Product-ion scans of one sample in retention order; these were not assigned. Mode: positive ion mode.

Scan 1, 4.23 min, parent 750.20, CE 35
432.4362 ... 100%

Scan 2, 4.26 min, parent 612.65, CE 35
450.3176 ... 100%
476.6617 ... 25%

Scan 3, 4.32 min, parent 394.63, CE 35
177.4710 ... 58%
254.0307 ... 100%

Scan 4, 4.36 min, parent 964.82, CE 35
502.6325 ... 30%
691.6113 ... 100%

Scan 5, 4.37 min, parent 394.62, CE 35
113.5888 ... 100%

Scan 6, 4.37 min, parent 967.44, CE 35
384.5960 ... 100%
565.7741 ... 76%
721.7618 ... 66%

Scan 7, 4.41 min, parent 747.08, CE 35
251.7258 ... 100%

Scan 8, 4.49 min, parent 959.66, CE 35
543.5471 ... 100%

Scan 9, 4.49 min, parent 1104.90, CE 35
671.3465 ... 8%
720.6080 ... 14%
1015.8903 ... 100%

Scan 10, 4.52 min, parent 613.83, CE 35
277.4560 ... 34%
425.0316 ... 100%
452.4317 ... 79%

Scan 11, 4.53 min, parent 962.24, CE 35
266.6373 ... 71%
531.5854 ... 100%

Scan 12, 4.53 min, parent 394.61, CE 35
353.4162 ... 100%

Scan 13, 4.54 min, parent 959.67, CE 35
288.8247 ... 100%
921.0896 ... 55%

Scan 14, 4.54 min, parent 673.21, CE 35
658.4708 ... 100%

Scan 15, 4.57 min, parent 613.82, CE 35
343.4651 ... 31%
391.5475 ... 100%

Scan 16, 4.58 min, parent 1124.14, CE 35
1102.5491 ... 100%

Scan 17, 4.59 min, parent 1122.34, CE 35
379.7994 ... 100%
452.4255 ... 91%

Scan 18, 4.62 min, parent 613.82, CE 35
480.4298 ... 100%

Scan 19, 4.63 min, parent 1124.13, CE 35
519.5021 ... 100%

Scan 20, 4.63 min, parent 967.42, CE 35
609.2908 ... 100%
837.2612 ... 55%
916.6230 ... 43%

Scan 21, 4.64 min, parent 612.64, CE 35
243.3423 ... 89%
255.8076 ... 100%

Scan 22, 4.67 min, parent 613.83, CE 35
260.5856 ... 100%

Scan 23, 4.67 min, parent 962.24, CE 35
359.0999 ... 100%

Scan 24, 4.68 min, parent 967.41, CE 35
380.6411 ... 96%
446.8841 ... 100%
953.8777 ... 23%

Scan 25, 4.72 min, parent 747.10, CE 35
445.3809 ... 33%
649.1646 ... 100%

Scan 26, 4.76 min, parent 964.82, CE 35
447.0588 ... 100%

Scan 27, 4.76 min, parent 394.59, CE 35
362.3972 ... 100%

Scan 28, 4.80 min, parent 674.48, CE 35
332.0912 ... 30%
474.5254 ... 41%
636.2624 ... 100%

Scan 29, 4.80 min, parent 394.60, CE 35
162.8588 ... 100%

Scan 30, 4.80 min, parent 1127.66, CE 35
334.8085 ... 100%
593.9323 ... 41%
1075.4368 ... 45%

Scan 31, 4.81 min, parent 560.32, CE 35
483.3704 ... 100%

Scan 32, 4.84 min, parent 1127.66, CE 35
322.1160 ... 25%
911.1553 ... 100%
992.6167 ... 8%

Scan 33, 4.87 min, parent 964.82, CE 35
338.8797 ... 100%
440.7857 ... 39%
762.0187 ... 7%
827.9712 ... 20%

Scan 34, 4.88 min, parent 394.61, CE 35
284.3771 ... 100%

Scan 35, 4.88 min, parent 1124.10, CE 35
442.6747 ... 33%
534.0089 ... 100%

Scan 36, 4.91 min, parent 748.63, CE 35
248.1622 ... 55%
632.9352 ... 100%

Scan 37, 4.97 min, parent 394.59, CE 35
321.5672 ... 100%

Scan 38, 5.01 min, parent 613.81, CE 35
189.9493 ... 25%
240.6340 ... 100%
293.6337 ... 54%
454.8792 ... 35%
482.4684 ... 63%

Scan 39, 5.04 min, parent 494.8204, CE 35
383.1823 ... 4%
439.1967 ... 20%
453.8545 ... 100%
470.1574 ... 3%
471.3720 ... 14%

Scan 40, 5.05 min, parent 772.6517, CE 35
254.0201 ... 5%
376.1600 ... 3%
383.3069 ... 7%
386.2384 ... 7%
509.9916 ... 10%
516.1381 ... 5%
537.2179 ... 10%
576.7809 ... 7%
592.6434 ... 10%
610.3900 ... 100%
631.7324 ... 9%
640.8575 ... 6%
682.6608 ... 6%
688.1932 ... 11%
699.7981 ... 16%
702.6237 ... 12%
726.1400 ... 15%
726.7971 ... 11%
730.9163 ... 5%
733.4847 ... 29%
736.6548 ... 14%
746.7701 ... 16%
748.8067 ... 13%

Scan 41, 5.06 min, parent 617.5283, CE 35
447.1360 ... 63%
473.5129 ... 36%
533.2303 ... 88%
542.7676 ... 52%
547.5073 ... 65%
550.1746 ... 34%
557.0760 ... 27%
563.8021 ... 33%
573.0760 ... 17%
599.6216 ... 81%
608.5889 ... 100%

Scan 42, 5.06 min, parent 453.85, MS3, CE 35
436.3398 ... 100%

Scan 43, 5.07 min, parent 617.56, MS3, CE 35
575.8065 ... 100%

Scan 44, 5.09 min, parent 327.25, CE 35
108.8914 ... 16%
123.8759 ... 4%
127.0233 ... 100%
152.8815 ... 3%
174.9437 ... 4%
175.8007 ... 5%
224.0677 ... 3%
227.9700 ... 3%
233.1091 ... 19%
241.0820 ... 3%
251.0742 ... 12%
264.1268 ... 7%
280.9449 ... 21%
282.9609 ... 3%
283.7728 ... 4%
285.8607 ... 22%
292.1655 ... 9%
303.2507 ... 11%
308.9444 ... 11%
310.3439 ... 5%
311.2645 ... 5%

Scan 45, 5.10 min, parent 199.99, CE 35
69.9274 ... 9%
71.9391 ... 4%
82.0997 ... 3%
84.0349 ... 5%
92.8771 ... 2%
111.0463 ... 12%
113.8407 ... 6%
120.9408 ... 9%
125.9310 ... 8%
136.0544 ... 4%
138.0792 ... 4%
139.9673 ... 9%
152.0596 ... 14%
154.0719 ... 22%
172.0401 ... 10%
181.9815 ... 100%
183.0632 ... 6%
183.9400 ... 8%
188.0570 ... 8%

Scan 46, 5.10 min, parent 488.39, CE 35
245.8672 ... 3%
299.2537 ... 4%
327.2482 ... 100%
430.1259 ... 2%
441.8161 ... 6%
443.6822 ... 2%
447.1207 ... 3%
452.7822 ... 2%
455.8194 ... 4%
470.1450 ... 3%

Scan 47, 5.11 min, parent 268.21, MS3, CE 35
212.1151 ... 100%
252.1392 ... 7%

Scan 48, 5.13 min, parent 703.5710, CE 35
626.6981 ... 100%
629.9944 ... 95%
640.3105 ... 22%
685.2918 ... 52%
694.7098 ... 25%

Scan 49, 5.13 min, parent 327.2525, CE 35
108.8983 ... 30%
126.9560 ... 100%
133.1060 ... 8%
149.1039 ... 8%
183.0063 ... 9%
212.8155 ... 2%
213.8912 ... 4%
215.2202 ... 8%
216.0255 ... 3%
218.1617 ... 8%
222.7680 ... 3%
228.2291 ... 3%
229.0603 ... 4%
233.0105 ... 32%
243.1891 ... 4%
247.2302 ... 2%
251.0390 ... 74%
252.0274 ... 10%
256.8973 ... 6%
265.0794 ... 4%
266.8123 ... 2%
271.1807 ... 3%
281.3125 ... 4%
285.9359 ... 31%
305.0046 ... 2%
307.2926 ... 6%
309.0638 ... 16%
317.0644 ... 3%

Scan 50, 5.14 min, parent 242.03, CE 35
114.0894 ... 3%
196.0223 ... 3%
197.8662 ... 4%
200.8557 ... 100%
214.0426 ... 23%
215.1659 ... 4%
224.0993 ... 12%
225.1841 ... 8%

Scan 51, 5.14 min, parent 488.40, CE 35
327.3257 ... 100%
415.7412 ... 3%
451.8079 ... 3%

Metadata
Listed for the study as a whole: food metagenome, blank sample
Acquired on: LTQ-FT (Thermo Fisher Scientific)
This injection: organism: food metagenome; food: Bread
Data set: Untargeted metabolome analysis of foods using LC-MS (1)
